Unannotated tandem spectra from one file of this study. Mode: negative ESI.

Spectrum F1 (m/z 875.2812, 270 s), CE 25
(445.119, 100)
(446.122, 11)
(467.101, 32)
(468.104, 4)
(649.209, 6)
(671.190, 2)

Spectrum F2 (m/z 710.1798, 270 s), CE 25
(203.083, 3)
(258.010, 10)
(276.020, 3)
(279.003, 5)
(287.036, 5)
(304.015, 100)
(305.018, 8)
(330.018, 10)
(331.026, 9)
(345.042, 4)
(348.070, 3)
(375.067, 18)
(376.071, 2)
(416.094, 2)
(461.091, 11)
(462.099, 93)
(463.102, 14)
(501.084, 2)

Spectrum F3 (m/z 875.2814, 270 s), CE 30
(445.119, 100)
(446.122, 11)
(467.101, 18)

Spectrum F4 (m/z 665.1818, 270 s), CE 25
(203.083, 4)
(276.021, 3)
(287.037, 3)
(330.018, 9)
(331.024, 3)
(375.068, 5)
(376.071, 2)
(461.091, 100)
(462.096, 25)
(463.102, 4)

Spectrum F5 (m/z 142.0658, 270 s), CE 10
(141.046, 2)
(142.066, 100)

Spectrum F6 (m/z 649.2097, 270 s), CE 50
(74.025, 2)
(96.960, 2)
(108.973, 6)
(116.051, 6)
(130.067, 35)
(142.067, 3)
(154.978, 14)
(156.993, 2)
(157.077, 2)
(159.093, 9)
(200.984, 7)
(203.083, 7)
(213.035, 50)
(214.038, 3)
(222.035, 4)
(241.030, 8)
(242.061, 2)
(259.040, 100)
(260.044, 7)
(268.041, 65)
(269.044, 5)
(314.046, 67)
(315.053, 12)
(316.062, 5)
(372.103, 4)
(399.114, 2)
(401.130, 3)
(427.109, 3)
(445.119, 36)
(446.122, 6)

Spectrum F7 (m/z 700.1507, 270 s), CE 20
(293.986, 100)
(294.989, 6)

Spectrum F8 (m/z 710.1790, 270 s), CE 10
(203.081, 2)
(304.014, 19)
(348.069, 2)
(461.091, 2)
(462.099, 100)
(463.102, 15)
(506.089, 23)
(507.092, 5)
(620.182, 8)
(664.172, 54)
(665.175, 14)

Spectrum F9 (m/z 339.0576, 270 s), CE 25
(96.960, 3)
(112.985, 15)
(161.905, 6)
(203.082, 100)
(204.086, 8)
(225.064, 79)
(226.068, 7)
(271.070, 29)
(272.073, 3)
(292.978, 14)
(293.052, 10)
(321.193, 2)

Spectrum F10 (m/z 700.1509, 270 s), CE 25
(293.986, 100)
(294.989, 6)

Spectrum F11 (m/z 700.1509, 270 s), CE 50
(91.912, 5)
(106.923, 4)
(116.908, 6)
(122.894, 5)
(142.066, 7)
(161.905, 3)
(162.913, 7)
(168.983, 2)
(206.954, 18)
(225.065, 8)
(232.970, 100)
(233.973, 6)
(291.971, 2)
(292.979, 4)
(293.987, 12)

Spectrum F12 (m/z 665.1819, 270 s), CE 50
(72.010, 15)
(74.025, 5)
(116.051, 15)
(127.945, 10)
(129.960, 16)
(130.067, 9)
(142.067, 11)
(143.939, 5)
(145.955, 11)
(154.956, 12)
(157.078, 4)
(159.093, 5)
(188.017, 6)
(197.989, 13)
(200.961, 9)
(201.969, 6)
(203.083, 18)
(204.012, 6)
(212.005, 16)
(213.013, 100)
(214.017, 10)
(220.007, 16)
(220.987, 4)
(224.005, 15)
(229.007, 10)
(257.002, 7)
(258.010, 12)
(258.995, 5)
(259.018, 26)
(275.013, 26)
(276.021, 16)
(284.013, 15)
(285.021, 7)
(302.024, 4)
(330.019, 6)
(340.067, 4)

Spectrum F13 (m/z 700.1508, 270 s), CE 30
(162.913, 3)
(206.954, 3)
(232.970, 8)
(292.978, 2)
(293.987, 100)
(294.990, 7)

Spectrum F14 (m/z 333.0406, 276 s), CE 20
(112.985, 3)
(203.082, 2)
(259.087, 3)
(287.035, 100)
(288.038, 9)
(288.114, 3)
(333.040, 2)

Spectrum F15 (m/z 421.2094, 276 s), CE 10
(403.198, 1)
(421.208, 100)

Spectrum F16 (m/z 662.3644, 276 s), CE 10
(662.363, 100)

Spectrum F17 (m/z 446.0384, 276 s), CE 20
(88.988, 4)
(96.961, 100)
(113.024, 4)
(174.956, 3)
(175.025, 2)
(241.882, 3)
(242.943, 4)
(284.921, 5)
(309.869, 3)
(310.870, 6)
(326.089, 10)
(378.857, 2)
(446.037, 24)

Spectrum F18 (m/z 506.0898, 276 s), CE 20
(258.009, 13)
(281.060, 5)
(303.007, 10)
(304.015, 100)
(305.018, 11)
(326.088, 4)
(330.018, 6)
(348.070, 13)
(461.019, 3)
(461.091, 29)

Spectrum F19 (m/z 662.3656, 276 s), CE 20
(626.388, 18)
(627.391, 4)
(662.365, 100)

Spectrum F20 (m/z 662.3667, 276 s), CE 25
(626.388, 82)
(627.390, 20)
(662.364, 100)

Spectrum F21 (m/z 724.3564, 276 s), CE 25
(96.961, 100)

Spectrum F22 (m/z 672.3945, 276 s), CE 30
(96.961, 8)
(281.115, 7)
(327.071, 2)
(456.283, 6)
(498.341, 2)
(534.269, 4)
(552.352, 9)
(608.377, 4)
(626.388, 100)
(627.391, 24)

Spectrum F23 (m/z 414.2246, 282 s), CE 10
(414.224, 100)

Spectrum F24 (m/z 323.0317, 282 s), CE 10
(96.960, 64)
(323.031, 100)

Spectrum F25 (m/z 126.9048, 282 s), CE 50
(83.931, 1)
(126.905, 100)

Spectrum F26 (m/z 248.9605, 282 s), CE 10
(112.985, 100)
(136.909, 3)
(137.024, 4)
(152.978, 18)
(154.973, 25)
(179.936, 3)
(180.899, 4)
(180.912, 4)
(180.973, 7)
(203.082, 3)
(203.972, 2)
(204.124, 3)
(248.960, 20)

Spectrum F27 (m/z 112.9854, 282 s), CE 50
(68.995, 100)

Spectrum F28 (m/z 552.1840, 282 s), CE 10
(96.960, 8)
(304.014, 3)
(432.234, 5)
(433.235, 1)
(454.216, 2)
(462.867, 1)
(506.088, 3)
(552.183, 100)

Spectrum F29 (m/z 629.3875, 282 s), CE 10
(96.960, 3)
(425.122, 1)
(629.386, 100)

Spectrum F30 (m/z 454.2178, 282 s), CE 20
(96.960, 2)
(248.847, 3)
(249.834, 1)
(250.847, 5)
(292.895, 1)
(454.217, 100)

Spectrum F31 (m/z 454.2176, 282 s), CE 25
(96.960, 1)
(248.847, 1)
(250.847, 2)
(436.206, 1)
(454.217, 100)

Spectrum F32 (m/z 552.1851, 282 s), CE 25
(96.961, 100)
(304.015, 5)
(432.235, 70)
(433.239, 11)
(454.217, 21)
(455.220, 3)
(465.157, 3)
(552.186, 9)

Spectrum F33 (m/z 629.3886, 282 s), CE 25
(96.961, 11)
(111.009, 2)
(203.083, 1)
(381.134, 3)
(382.141, 1)
(425.123, 3)
(427.138, 3)
(501.342, 1)
(542.182, 2)
(585.223, 3)
(586.226, 1)
(629.388, 100)

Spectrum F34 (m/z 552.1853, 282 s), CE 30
(96.961, 100)
(203.083, 2)
(258.010, 3)
(304.016, 6)
(432.235, 69)
(433.239, 11)
(454.217, 17)
(455.220, 3)
(465.156, 8)
(477.158, 2)
(480.204, 3)
(552.189, 3)

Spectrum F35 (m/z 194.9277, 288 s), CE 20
(96.960, 100)
(160.842, 5)

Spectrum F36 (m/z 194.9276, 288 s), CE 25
(96.960, 100)
(160.842, 6)

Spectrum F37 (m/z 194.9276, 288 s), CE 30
(96.960, 100)
(160.842, 8)

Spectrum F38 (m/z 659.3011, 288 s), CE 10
(659.300, 100)

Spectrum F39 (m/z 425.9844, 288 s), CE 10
(275.928, 100)
(276.931, 8)
(338.855, 3)
(357.912, 6)
(425.984, 89)

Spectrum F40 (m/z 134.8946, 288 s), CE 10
(89.024, 1)
(116.982, 1)
(134.894, 100)

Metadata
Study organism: Homo sapiens
Dataset: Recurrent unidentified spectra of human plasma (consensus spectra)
